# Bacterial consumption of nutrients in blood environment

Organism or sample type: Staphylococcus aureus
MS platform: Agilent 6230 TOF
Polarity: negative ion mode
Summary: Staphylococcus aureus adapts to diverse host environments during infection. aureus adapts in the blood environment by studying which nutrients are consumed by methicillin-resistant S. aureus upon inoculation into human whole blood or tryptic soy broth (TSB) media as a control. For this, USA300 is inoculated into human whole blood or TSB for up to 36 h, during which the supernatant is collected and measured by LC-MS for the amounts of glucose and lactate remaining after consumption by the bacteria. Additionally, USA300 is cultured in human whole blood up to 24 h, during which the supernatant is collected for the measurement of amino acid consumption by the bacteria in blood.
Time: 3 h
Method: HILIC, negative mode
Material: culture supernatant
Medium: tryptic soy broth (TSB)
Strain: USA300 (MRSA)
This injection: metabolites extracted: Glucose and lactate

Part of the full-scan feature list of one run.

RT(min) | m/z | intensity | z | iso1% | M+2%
3.18 | 380.110 | 8.2e3 | - | - | -
3.18 | 274.885 | 7.2e3 | - | - | -
3.18 | 454.142 | 6.6e3 | - | - | -
3.18 | 595.222 | 6.6e3 | - | - | -
3.20 | 983.994 | 1.7e4 | - | - | -
3.20 | 153.867 | 1.3e4 | - | - | -
3.20 | 603.243 | 1.1e4 | - | - | -
3.20 | 333.095 | 8.9e3 | - | - | -
3.20 | 235.043 | 8.0e3 | - | - | -
3.20 | 275.061 | 7.2e3 | - | - | -
3.20 | 835.319 | 6.8e3 | - | - | -
3.20 | 506.173 | 6.6e3 | - | - | -
3.21 | 256.061 | 1.3e4 | - | - | -
3.21 | 164.956 | 1.2e4 | - | - | -
3.21 | 416.134 | 1.2e4 | - | - | -
3.21 | 828.231 | 8.8e3 | - | - | -
3.21 | 480.163 | 8.7e3 | - | - | -
3.21 | 92.927 | 8.4e3 | - | - | -
3.21 | 178.026 | 7.4e3 | - | - | -
3.21 | 906.455 | 7.3e3 | 1 | 71 | -
3.21 | 969.292 | 7.0e3 | - | - | -
3.21 | 290.089 | 6.7e3 | - | - | -
3.21 | 412.173 | 6.3e3 | - | - | -
3.21 | 352.102 | 6.3e3 | - | - | -
3.21 | 444.152 | 6.1e3 | - | - | -
3.23 | 348.168 | 3.8e4 | - | - | -
3.23 | 351.088 | 2.9e4 | - | - | -
3.23 | 849.338 | 1.8e4 | - | - | -
3.23 | 391.127 | 1.5e4 | - | - | -
3.23 | 343.128 | 1.4e4 | - | - | -
3.23 | 458.161 | 1.2e4 | - | - | -
3.23 | 315.117 | 1.2e4 | - | - | -
3.23 | 155.864 | 1.0e4 | - | - | -
3.23 | 427.090 | 9.1e3 | - | - | -
3.23 | 403.136 | 7.2e3 | - | - | -
3.23 | 520.125 | 7.0e3 | - | - | -
3.23 | 285.143 | 7.0e3 | - | - | -
3.23 | 451.133 | 7.0e3 | - | - | -
3.23 | 470.189 | 6.8e3 | - | - | -
3.23 | 909.467 | 6.8e3 | - | - | -
